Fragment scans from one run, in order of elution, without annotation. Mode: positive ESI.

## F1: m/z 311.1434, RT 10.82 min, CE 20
41.0392,2903 / 53.0390,1612 / 55.0178,1653 / 55.0527,2983 / 55.6363,1774 / 57.0689,1936 / 71.0851,1814 / 81.0324,2419
81.0432,1290 / 86.0950,1774 / 96.9943,1774 / 106.0714,2137 / 107.0823,2903 / 115.0518,2258 / 119.0833,1451 / 119.4524,2419
132.0866,1814 / 134.0574,2258 / 137.0573,1290 / 147.0742,1290 / 153.0521,1371 / 153.9045,2258 / 159.1149,1733 / 166.9780,1612
167.0592,1976 / 171.0754,2057 / 182.0549,1976 / 190.9859,2137 / 193.1557,1936 / 209.1145,9999 / 210.1162,766 / 211.1476,1008
215.1737,1896 / 223.1332,1612 / 236.2040,2783 / 251.1235,3952

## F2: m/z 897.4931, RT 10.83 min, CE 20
119.0838,323 / 133.0993,525 / 145.1003,234 / 146.1032,266 / 147.1143,722 / 147.1256,247 / 149.1317,285 / 159.0257,525
161.1301,994 / 171.1161,304 / 192.2022,291 / 201.1613,241 / 203.1779,291 / 253.1760,260 / 255.2086,6303 / 255.2665,228
256.2137,1267 / 273.2191,975 / 389.1642,279 / 431.0114,298 / 431.2384,9999 / 432.2385,2888 / 433.2391,291 / 433.2607,329
438.7010,234 / 441.2051,228 / 449.2514,1824 / 683.3511,336 / 708.6862,247 / 721.4582,317 / 722.4615,260 / 739.4689,538
740.4798,234 / 792.3767,247 / 866.5300,247 / 897.4917,545

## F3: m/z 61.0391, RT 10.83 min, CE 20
48.3067,9999

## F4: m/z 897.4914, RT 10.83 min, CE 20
70.0657,281 / 117.0684,296 / 135.1147,368 / 145.0994,577 / 147.1142,267 / 177.0386,281 / 185.1300,332 / 201.1598,288
227.1751,238 / 251.1225,238 / 254.7717,310 / 255.2087,7929 / 256.2107,944 / 256.2311,317 / 257.2203,339 / 272.2024,274
273.2197,2386 / 275.2252,288 / 349.1600,346 / 430.1605,260 / 431.1817,389 / 431.2383,9999 / 432.2400,2517 / 434.2453,267
449.2475,461 / 450.2515,461 / 455.2335,245 / 467.1504,274 / 487.2261,238 / 511.2175,238 / 721.4579,548 / 723.5945,245
739.4748,598 / 740.4769,548 / 843.5920,404 / 897.5024,490

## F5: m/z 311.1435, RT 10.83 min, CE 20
41.0380,2243 / 43.0179,3142 / 55.0202,3269 / 55.0537,5961 / 57.0694,6410 / 67.0555,3911 / 69.0692,3076 / 73.0286,2885
91.0512,3012 / 107.0824,3012 / 111.0530,2629 / 127.0523,2949 / 129.0823,2115 / 132.0811,3974 / 133.1018,2756 / 135.0424,2693
135.1156,2756 / 150.0608,4231 / 153.0541,2693 / 169.0867,1666 / 172.9749,3589 / 174.9656,2629 / 178.9612,705 / 194.0957,2115
209.1154,9999 / 210.4691,705 / 217.1203,2243 / 217.1562,1859 / 225.1617,3332 / 233.1221,2693 / 255.2127,2115 / 255.2258,2179
267.0992,4038 / 267.2068,2629 / 293.0914,2693 / 311.1422,3525

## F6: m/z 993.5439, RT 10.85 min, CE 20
61.0397,2309 / 141.0173,2247 / 255.2069,2085 / 256.2120,1023 / 273.2189,6205 / 274.0899,374 / 274.2218,3796 / 275.2258,562
291.2283,699 / 292.2325,362 / 319.2592,437 / 347.2006,374 / 351.2607,374 / 353.0658,362 / 354.2002,462 / 367.1478,412
377.0986,387 / 391.1980,462 / 413.2136,687 / 431.2414,2209 / 433.2467,399 / 449.2431,462 / 450.2513,387 / 467.2626,762
509.2914,549 / 527.2391,387 / 527.2900,9999 / 528.2723,674 / 528.2969,1736 / 529.3058,787 / 552.2582,387 / 582.8165,624
629.2737,549 / 645.5753,462 / 692.1810,587 / 768.5792,424

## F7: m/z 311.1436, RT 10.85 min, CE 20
40.9696,1250 / 41.0381,1467 / 43.0227,1141 / 43.0540,1549 / 45.0335,2881 / 46.5403,245 / 59.0300,978 / 61.0395,1522
67.0553,1631 / 109.0711,842 / 116.0603,1168 / 140.0404,2309 / 147.0793,1141 / 150.1340,1141 / 153.0542,1631 / 173.0953,1494
175.1470,734 / 208.1651,815 / 209.1158,9999 / 210.0638,815 / 211.0872,1522 / 211.1200,707 / 223.1287,1250 / 232.9944,924
235.1594,1930 / 236.1322,707 / 251.1288,1277 / 262.1474,842 / 267.1242,897 / 292.0999,679 / 293.2241,870 / 311.1411,2174

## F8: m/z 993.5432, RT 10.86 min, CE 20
55.9337,283 / 61.0396,2741 / 137.1301,252 / 141.0181,367 / 159.1157,336 / 177.0387,665 / 182.0420,397 / 255.2076,2101
256.2114,1283 / 273.2201,2605 / 273.3226,313 / 274.2223,802 / 275.2276,237 / 291.2287,1001 / 292.2326,382 / 351.2608,237
393.1467,283 / 413.2260,267 / 483.1233,252 / 497.1817,252 / 498.0823,328 / 509.2816,512 / 510.2803,336 / 524.3023,283
527.2902,9999 / 527.3190,313 / 527.3456,260 / 528.2704,420 / 528.2944,1948 / 529.1471,237 / 529.3021,390 / 576.2409,252
819.3300,275 / 840.4100,283 / 862.5193,252 / 903.7546,306

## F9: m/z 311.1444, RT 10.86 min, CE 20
41.0379,2746 / 42.0438,942 / 45.0328,5776 / 55.0536,8197 / 57.0424,2295 / 107.0870,1639 / 110.9736,2254 / 111.0794,1516
115.0367,1721 / 123.0420,820 / 123.1150,1557 / 138.9688,533 / 139.0342,1557 / 140.5409,492 / 145.1001,1639 / 147.0759,1516
147.1142,3484 / 151.0829,1844 / 152.0597,1681 / 153.0525,1557 / 155.0750,2788 / 167.0852,1188 / 174.1354,1476 / 184.1705,1434
191.1027,1639 / 209.1153,9999 / 210.1231,2336 / 225.1262,1476 / 227.1077,1188 / 229.1221,1598 / 232.9969,1394 / 271.1356,779
292.1209,492 / 293.1498,2008 / 311.1453,1639

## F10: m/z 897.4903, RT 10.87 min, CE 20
133.0966,217 / 135.1152,248 / 161.1300,336 / 171.1138,221 / 184.0726,239 / 187.1476,204 / 212.1093,248 / 213.1605,261
215.1795,615 / 253.1911,248 / 255.2083,9594 / 256.2115,1625 / 273.2199,1960 / 274.2252,261 / 291.1203,204 / 413.2263,310
431.1126,235 / 431.2392,9999 / 432.2420,2617 / 433.2419,341 / 449.2515,1359 / 450.2536,323 / 721.4614,518 / 722.4669,695
739.4622,283 / 897.4883,837

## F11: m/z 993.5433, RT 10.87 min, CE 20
44.0131,316 / 61.0391,3784 / 141.0213,548 / 159.8814,324 / 177.0384,664 / 237.0697,486 / 255.2083,1876 / 256.2112,1621
258.2178,371 / 273.2191,3313 / 274.2238,463 / 276.2279,355 / 291.2293,1042 / 292.2289,278 / 317.2066,316 / 335.1384,316
335.2278,332 / 351.2615,1011 / 431.2355,1321 / 439.2677,286 / 449.2448,270 / 467.2585,440 / 490.2420,270 / 491.2450,293
509.2814,332 / 510.2874,293 / 527.2911,9999 / 528.2925,2262 / 530.2947,371 / 691.7245,278 / 781.3892,286 / 785.4225,340
806.1459,626 / 894.9788,355 / 941.8981,594 / 991.4274,355

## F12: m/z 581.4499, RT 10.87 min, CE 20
114.0661,9999 / 114.9560,724 / 121.1002,1103 / 123.0803,1793 / 136.1198,2035 / 147.1176,1034 / 199.1519,1586 / 214.1626,1999
247.9609,931 / 255.2074,7655 / 256.2111,965 / 273.2193,9481 / 274.2231,1345 / 275.1470,1172 / 275.2269,517 / 291.2299,2895
295.0706,1586 / 299.1471,1965 / 316.1194,1000 / 321.1211,1069 / 333.2686,931 / 341.0433,897 / 347.1719,897 / 362.2468,310
386.2299,1000 / 387.1513,1034 / 387.3561,965 / 389.1302,310 / 404.1737,1172 / 405.2567,1379 / 446.2049,793 / 478.2040,724
489.2436,2311 / 501.1957,1103 / 503.1916,1138 / 579.5347,724

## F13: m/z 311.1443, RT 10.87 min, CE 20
40.9695,1500 / 41.0391,2464 / 45.0334,1535 / 55.0536,7250 / 65.0434,1786 / 69.0678,3393 / 73.0280,4143 / 84.0431,3215
95.0841,2322 / 105.0700,2428 / 109.0396,1893 / 115.0520,1214 / 120.0885,1750 / 121.0645,1500 / 123.1150,1285 / 129.0658,1571
135.0456,3071 / 139.0381,1929 / 145.0988,2214 / 147.0741,1821 / 153.0535,3427 / 153.0753,2036 / 156.0876,2142 / 159.0901,1500
167.0347,1393 / 167.1401,1250 / 172.1192,1322 / 184.1669,2036 / 190.0918,1500 / 194.0977,1107 / 199.1499,964 / 209.1146,9999
210.1185,4357 / 222.1856,2357 / 235.1685,1750 / 282.1389,1000

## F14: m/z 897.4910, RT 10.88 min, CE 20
121.1000,242 / 129.1016,242 / 133.0971,242 / 135.1148,432 / 145.0997,649 / 147.1157,216 / 159.1136,268 / 161.1327,345
162.1471,227 / 177.0368,247 / 187.1439,366 / 213.1585,206 / 215.1761,396 / 254.0846,242 / 255.2081,8129 / 256.2116,2451
272.1917,247 / 273.2186,1931 / 274.2216,674 / 303.1942,273 / 321.1317,350 / 333.2434,273 / 361.1583,252 / 395.7625,227
431.2388,9999 / 432.2427,3147 / 432.2824,227 / 433.2408,366 / 449.2468,1241 / 479.2175,247 / 571.7933,237 / 721.4603,721
722.4431,268 / 723.3421,216 / 778.7938,232 / 897.4832,546

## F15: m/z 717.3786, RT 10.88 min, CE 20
129.0944,3401 / 137.1306,2990 / 145.0986,1804 / 147.1145,1804 / 159.1155,2113 / 160.1164,1959 / 177.0378,2629 / 184.0729,7577
199.0203,2010 / 209.1162,9999 / 213.1594,2474 / 216.1781,2165 / 236.0645,1598 / 251.1238,8300 / 251.1544,2423 / 252.1283,5517
253.1354,2578 / 255.2074,6235 / 262.0926,2474 / 269.1347,5156 / 273.2222,1649 / 275.2261,1546 / 337.0285,2217 / 340.1299,2885
382.0689,2629 / 394.2250,2217 / 413.1655,1907 / 418.1410,2217 / 427.1562,1753 / 431.2343,4433 / 449.2320,2680 / 485.7081,2834
489.2424,3195 / 579.5157,2062 / 700.2888,2010 / 714.3745,2010

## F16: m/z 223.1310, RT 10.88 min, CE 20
53.0382,7997 / 57.0689,8725 / 70.6006,1637 / 82.3463,1637 / 95.0826,9999 / 103.5147,1637 / 121.0637,4726 / 124.3039,1637
135.0820,8183 / 136.1696,1637 / 167.0690,5092 / 170.4957,1637 / 172.6698,1637 / 181.0828,7089 / 207.3093,1637 / 216.2798,1637

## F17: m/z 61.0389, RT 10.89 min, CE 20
61.0054,9999

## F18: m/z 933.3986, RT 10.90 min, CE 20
159.0911,677 / 198.0574,362 / 209.0560,803 / 255.2073,583 / 256.2125,740 / 273.2171,913 / 282.1811,724 / 291.1172,8173
291.1440,976 / 291.1920,536 / 292.1207,850 / 293.1295,378 / 344.1824,551 / 375.1304,378 / 429.2215,504 / 431.1194,567
431.2296,410 / 431.2451,378 / 449.2525,819 / 450.2514,346 / 465.2066,1590 / 466.2527,394 / 467.1483,9999 / 467.2523,520
468.1501,1229 / 468.1728,819 / 468.2599,378 / 470.0950,693 / 474.2083,646 / 490.2408,787 / 563.4421,456 / 581.4559,551
656.6552,583 / 737.2913,346 / 750.3654,346 / 881.4177,378

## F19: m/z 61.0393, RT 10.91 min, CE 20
42.9888,9999

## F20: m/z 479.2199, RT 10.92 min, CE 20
43.0168,3537 / 61.0397,3049 / 61.0571,2500 / 67.0551,1769 / 95.0859,2256 / 107.0835,1341 / 128.9625,1708 / 141.0678,2439
142.0184,1036 / 149.0594,2378 / 160.0739,2317 / 166.0817,1950 / 170.1055,2561 / 231.1353,1889 / 235.2028,2866 / 248.2072,1219
256.2134,2683 / 267.1735,3354 / 268.1948,2134 / 271.1673,1280 / 284.2238,1341 / 284.2680,1219 / 287.1608,3415 / 303.1872,9999
303.2688,2317 / 304.1866,1586 / 305.1685,3962 / 306.1721,1950 / 314.1272,2195 / 330.2021,1647 / 391.1082,2134 / 396.3161,1950
428.2691,1950 / 441.0251,2378 / 463.2536,2439 / 479.2162,3354

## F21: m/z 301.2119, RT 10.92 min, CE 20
41.0391,4782 / 43.0546,7934 / 44.0484,8153 / 53.0017,4130 / 55.0535,8476 / 56.9623,5976 / 67.0531,5434 / 71.0863,5000
84.9569,5219 / 109.0628,4238 / 109.1018,4021 / 117.0668,5654 / 122.0939,5107 / 128.0574,7719 / 130.0467,4782 / 143.0775,5219
144.0871,6196 / 147.0745,5434 / 148.0570,5761 / 159.1158,4455 / 168.0355,5654 / 171.0992,6410 / 171.1136,6957 / 173.1346,4455
180.1363,5219 / 201.0525,9892 / 204.9981,5000 / 207.0984,4238 / 212.0938,5654 / 223.1295,4565 / 232.9934,5219 / 239.1234,5000
239.9340,4455 / 243.1479,9999 / 249.1088,5219 / 285.1388,4348

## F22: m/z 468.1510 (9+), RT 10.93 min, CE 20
45.0336,787 / 55.0541,843 / 57.0686,712 / 67.0539,843 / 69.0323,899 / 83.0853,1030 / 119.0848,1273 / 131.9643,1180
132.9682,749 / 133.1007,2285 / 134.1067,731 / 141.0176,712 / 145.0987,1011 / 147.1149,2247 / 151.1118,861 / 163.0271,861
173.1306,843 / 179.1063,880 / 199.1113,936 / 209.1145,1947 / 213.1597,768 / 215.1743,824 / 217.0291,1349 / 255.2071,3877
256.2148,899 / 273.1430,1535 / 273.2194,9999 / 274.2254,731 / 291.1185,6181 / 291.1902,712 / 292.1198,1086 / 304.1970,899
345.1796,787 / 423.1937,731 / 468.1527,1293 / 506.2043,843

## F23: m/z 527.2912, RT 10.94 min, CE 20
44.0121,466 / 45.0335,830 / 55.0532,506 / 61.0392,9999 / 62.0407,379 / 71.0859,466 / 81.0690,419 / 98.9836,427
105.0704,451 / 109.0974,379 / 119.0831,419 / 133.1018,506 / 135.0901,411 / 141.0160,1676 / 142.0197,514 / 151.0735,537
174.1334,435 / 175.1462,340 / 177.0392,466 / 181.0830,379 / 187.1433,419 / 201.1635,364 / 215.1762,553 / 223.0731,577
225.1595,411 / 225.1737,427 / 255.2079,3076 / 256.2120,1273 / 273.2185,3906 / 274.2240,688 / 291.2298,1130 / 292.2309,601
351.2330,411 / 431.2403,1122 / 432.2462,427 / 527.2955,672

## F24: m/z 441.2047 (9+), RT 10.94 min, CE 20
45.0331,9999 / 55.0554,2186 / 57.0687,2240 / 61.0395,2405 / 61.3235,1529 / 89.0582,2021 / 111.0429,3005 / 116.0604,1694
117.0697,1639 / 118.0450,1366 / 129.0338,2568 / 131.0659,1748 / 151.0732,1748 / 153.0912,2295 / 157.0641,1858 / 161.1304,1639
171.0627,4480 / 181.0867,3005 / 184.0726,2350 / 189.1596,2186 / 213.1116,1968 / 213.1383,2131 / 214.0994,1748 / 232.0845,3606
247.1655,7050 / 253.1981,2186 / 255.1202,2131 / 265.1074,1858 / 265.1761,9291 / 265.2116,2076 / 287.2369,1421 / 315.1801,1639
317.2098,2240 / 351.2280,1421 / 388.2163,1858 / 693.3877,2514

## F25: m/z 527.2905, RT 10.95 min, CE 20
41.0380,204 / 43.0545,204 / 44.0130,608 / 44.0492,241 / 60.0439,269 / 61.0393,9999 / 62.0359,608 / 62.0655,204
107.0841,347 / 135.1152,212 / 141.0181,848 / 145.1002,384 / 147.1162,359 / 148.1163,208 / 159.1135,286 / 161.1295,220
173.1284,245 / 177.0365,204 / 187.1433,241 / 199.1458,702 / 201.1617,204 / 237.0713,224 / 255.2080,1869 / 273.2184,3549
274.2225,705 / 291.2288,608 / 292.2275,212 / 353.2273,277 / 431.2404,563

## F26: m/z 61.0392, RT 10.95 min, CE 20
59.6635,9999

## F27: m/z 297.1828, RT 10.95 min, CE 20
41.0379,3530 / 42.0324,7060 / 43.0188,8822 / 45.0325,9213 / 55.0229,3039 / 55.0543,8725 / 67.0528,5195 / 69.0693,2942
93.0675,3332 / 105.0444,3137 / 105.0698,5195 / 121.0974,1765 / 127.0736,5585 / 129.0696,1765 / 129.8814,1863 / 135.0805,5585
142.0949,4216 / 145.1012,9999 / 149.1033,4606 / 157.0853,2744 / 161.0921,4707 / 172.1204,2942 / 181.1014,4118 / 195.1152,5000
199.1492,4707 / 211.1078,5097 / 211.1475,2157 / 215.1421,4216 / 223.1098,3430 / 223.1685,2059 / 243.1390,2844 / 251.1263,3823
252.2392,3725 / 253.1326,5786 / 279.1748,3823 / 297.1869,4314

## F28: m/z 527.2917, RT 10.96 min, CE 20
44.0126,890 / 61.0393,9999 / 62.0415,496 / 62.0586,596 / 81.0703,226 / 105.0698,211 / 113.0208,246 / 123.0101,222
131.0325,254 / 141.0160,544 / 145.0997,373 / 147.1140,481 / 159.1155,516 / 173.1288,489 / 191.1397,218 / 213.1602,318
215.1760,314 / 237.0688,334 / 255.2083,2491 / 256.2111,584 / 273.2185,2038 / 274.2191,465 / 291.2292,564 / 292.8656,203
297.0390,242 / 335.2530,218 / 350.1953,207 / 353.1691,222 / 431.2415,310 / 432.2440,326 / 489.2434,226 / 527.2913,274

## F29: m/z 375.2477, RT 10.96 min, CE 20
45.0332,1759 / 55.0531,2995 / 57.0322,2280 / 57.0701,1824 / 57.0806,489 / 82.0737,1075 / 107.0839,1694 / 133.0952,1271
151.1353,1400 / 152.0598,1172 / 179.1005,1400 / 180.9180,619 / 205.0859,1824 / 216.1786,651 / 238.0399,358 / 249.0763,1759
264.1163,391 / 266.7166,293 / 268.3076,1628 / 284.0453,1009 / 303.1532,847 / 304.8556,293 / 328.2657,1172 / 329.1794,619
329.2095,1498 / 359.2461,814 / 375.2468,9999

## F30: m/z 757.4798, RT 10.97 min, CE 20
95.0120,364 / 95.0843,395 / 124.9974,510 / 129.0678,255 / 131.0812,346 / 135.1154,346 / 141.0178,1001 / 152.1495,255
161.1296,1093 / 184.0710,9545 / 199.1460,632 / 199.1586,225 / 213.1629,395 / 215.1777,838 / 255.2076,9223 / 256.2121,1402
273.2193,9999 / 273.3177,237 / 274.2211,2610 / 275.2307,243 / 289.1421,388 / 291.1196,498 / 291.2297,3989 / 292.2341,814
393.2203,279 / 431.2383,3916 / 432.2442,1196 / 449.2486,1232 / 450.2620,310 / 489.2414,328 / 504.3398,218 / 574.2426,231
581.4543,370 / 666.1586,510 / 732.6723,723 / 739.4687,328

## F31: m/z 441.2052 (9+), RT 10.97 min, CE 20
40.9612,2641 / 41.0401,3332 / 43.0535,2893 / 45.0334,8236 / 46.0665,3711 / 61.0372,2075 / 85.1003,3523 / 101.0239,2956
106.9650,1698 / 113.0245,2705 / 121.0648,3774 / 133.1021,2641 / 139.0685,4465 / 147.1169,1636 / 161.0951,3647 / 165.0880,1195
178.0768,1761 / 185.1003,2138 / 187.0424,1636 / 187.1455,2514 / 218.0382,2138 / 227.0430,1195 / 247.1683,6982 / 248.1708,2138
249.1801,2893 / 251.1613,2013 / 265.1743,9999 / 271.1526,2766 / 287.2366,1636 / 291.2318,2013 / 315.1769,2514 / 358.2466,3523
422.2207,2013 / 425.2399,1636 / 443.1965,1761 / 443.3531,1257

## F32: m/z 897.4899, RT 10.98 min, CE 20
134.1027,247 / 135.1156,337 / 145.0995,474 / 146.1033,284 / 151.1120,226 / 161.1304,358 / 171.1428,247 / 175.0658,258
184.0710,242 / 199.1483,427 / 207.9430,290 / 210.1182,253 / 213.1625,384 / 234.1343,221 / 255.2076,8710 / 256.2128,932
257.2137,495 / 257.2382,274 / 260.1481,221 / 273.2197,2175 / 274.2228,337 / 313.2667,237 / 321.1277,321 / 328.1128,332
349.3279,237 / 431.1983,226 / 431.2391,9999 / 432.2431,2453 / 433.2454,516 / 449.2500,1611 / 450.2587,358 / 527.3055,237
721.4620,442 / 722.4507,337 / 723.4683,379 / 897.5001,348

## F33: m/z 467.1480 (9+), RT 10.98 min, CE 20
43.0175,635 / 60.0432,684 / 61.0395,1417 / 73.0284,863 / 93.0691,831 / 97.0094,831 / 119.0839,994 / 120.0875,668
123.1166,977 / 133.0622,684 / 133.0998,651 / 145.0992,1042 / 147.1149,1449 / 155.1788,798 / 159.1158,1710 / 160.1245,635
161.1312,1938 / 171.1113,928 / 174.2866,635 / 179.0702,700 / 188.1901,749 / 199.1493,1546 / 200.1507,651 / 206.1586,716
209.1160,847 / 215.1795,896 / 255.2070,6025 / 273.2191,9999 / 274.2229,2003 / 291.1186,2134 / 291.2297,1058 / 292.1590,782
435.2641,814 / 449.1357,879 / 467.1480,3859 / 541.3067,782

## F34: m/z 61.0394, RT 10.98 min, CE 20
44.1194,9999

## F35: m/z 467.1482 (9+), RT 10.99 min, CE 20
45.0322,1045 / 107.0854,931 / 121.0609,798 / 133.0991,2700 / 136.1182,723 / 145.0985,1083 / 147.0798,742 / 147.1152,2015
147.1317,1027 / 157.1014,856 / 159.1171,912 / 161.1297,1730 / 173.1301,723 / 179.0668,1045 / 185.1342,760 / 199.1453,856
211.1676,723 / 216.1826,893 / 255.2087,5571 / 256.2120,2357 / 273.2190,9999 / 274.2209,2053 / 275.2263,798 / 291.1174,2091
291.1909,1501 / 291.2337,1312 / 292.1210,1501 / 293.1696,646 / 315.1752,779 / 330.0633,723 / 333.1307,742 / 333.1650,1103
353.2512,950 / 449.1331,931 / 449.2410,760 / 467.1497,5624

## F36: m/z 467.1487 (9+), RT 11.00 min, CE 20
57.0690,771 / 58.0728,645 / 73.0646,860 / 93.0686,968 / 119.0849,1595 / 121.1006,716 / 131.0858,1433 / 137.1176,1003
143.0875,627 / 145.1010,2347 / 147.1145,860 / 148.1200,627 / 149.1321,681 / 171.1176,771 / 173.1311,825 / 184.1218,681
207.2099,806 / 209.1210,1022 / 215.1759,1416 / 240.1846,806 / 243.1334,1129 / 255.2088,6650 / 256.2106,1899 / 271.1683,681
273.2187,9999 / 274.2232,1470 / 290.2110,645 / 291.1188,2634 / 291.1521,1703 / 291.2283,2293 / 291.2462,627 / 293.1700,1165
293.2041,1039 / 449.1391,1542 / 450.1423,788 / 467.1501,8422

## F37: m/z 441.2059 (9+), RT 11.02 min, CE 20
45.0331,9999 / 57.0333,1981 / 57.0686,2610 / 59.0493,1739 / 65.0408,1691 / 67.0538,1352 / 71.0855,4880 / 89.0559,2463
97.0633,3720 / 121.0637,1305 / 133.0836,4106 / 146.1050,1305 / 151.0712,2610 / 187.1131,2995 / 199.0168,1063 / 209.1149,1691
217.0322,1981 / 217.1941,1836 / 227.1264,918 / 247.1654,7343 / 249.1823,2029 / 257.1251,2077 / 265.1744,9564 / 266.1792,870
267.1888,1594 / 269.1324,966 / 292.2312,1691 / 305.2179,2512 / 308.0827,1643 / 315.1779,1498 / 331.1311,1063 / 412.2972,1401
423.2672,1256 / 443.2358,2125 / 444.3838,1208 / 461.1859,918

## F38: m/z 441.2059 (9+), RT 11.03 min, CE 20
41.0369,6762 / 45.0343,8334 / 58.0720,6762 / 84.0451,3530 / 84.0796,6469 / 117.0669,3725 / 133.0862,4216 / 133.1002,4216
134.0955,4411 / 137.0492,2744 / 145.0981,4216 / 148.0692,3628 / 148.0843,4018 / 149.1287,5688 / 154.9634,3332 / 155.1027,3530
165.1082,3235 / 179.0934,2744 / 221.1140,4314 / 227.1258,2744 / 231.1018,5488 / 239.9340,4018 / 264.1622,7060 / 264.1944,4216
264.2633,3628 / 265.1725,9999 / 267.1913,6962 / 271.1498,3628 / 282.1548,3137 / 289.2538,3235 / 298.1042,6078 / 321.2188,2942
341.1646,3430 / 413.2588,3332 / 441.2068,5292 / 443.2178,5097

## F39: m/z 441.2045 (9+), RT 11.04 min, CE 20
41.0371,2871 / 45.0329,9999 / 61.0386,2915 / 71.0476,2108 / 81.0690,3364 / 85.0639,2376 / 113.0209,1479 / 121.0627,4709
130.9996,1614 / 149.1297,1211 / 154.1208,1525 / 171.1138,1838 / 175.1445,1749 / 185.0937,2690 / 217.0298,1972 / 247.1659,6279
255.1231,1838 / 264.0992,1614 / 265.1761,2871 / 265.2039,2018 / 265.2811,852 / 267.0525,1166 / 267.1889,1121 / 273.1171,2063
287.2317,2063 / 339.1020,2331 / 344.2697,1929 / 370.2081,2422 / 380.1786,1838 / 398.3018,1345 / 407.0642,1479 / 422.2488,1479
439.1491,1659 / 441.2018,852 / 443.1588,762 / 443.2553,986

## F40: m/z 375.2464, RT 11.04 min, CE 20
58.0654,734 / 69.0424,464 / 110.0598,782 / 130.0642,904 / 140.0686,1662 / 149.0939,1076 / 169.0004,513 / 177.0435,318
204.9494,1002 / 205.0978,464 / 208.1016,1321 / 215.0772,269 / 228.1551,1345 / 249.1848,562 / 251.1366,1002 / 284.9894,1198
298.0825,220 / 317.1344,636 / 317.1670,782 / 339.1576,636 / 348.2156,929 / 357.2017,318 / 375.2476,9999

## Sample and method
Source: Homo sapiens
Instrument: Bruker TIMS tof MS
Preparation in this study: Urine centrifuged, passed through 10 kDa FASP membrane (filtrate and residue collected) or left untreated, water-diluted; reversed-phase C18 LC, Bruker timsTOF/QTOF, positive mode, auto-MS/MS.
Sample: extract: FASP residue (concentrate); material: urine; chromatography: Reversed phase; Bruker Intensity Solo 1.8 C18-2 (2.1 × 100 mm 1.8 μm 90 Å)
Study: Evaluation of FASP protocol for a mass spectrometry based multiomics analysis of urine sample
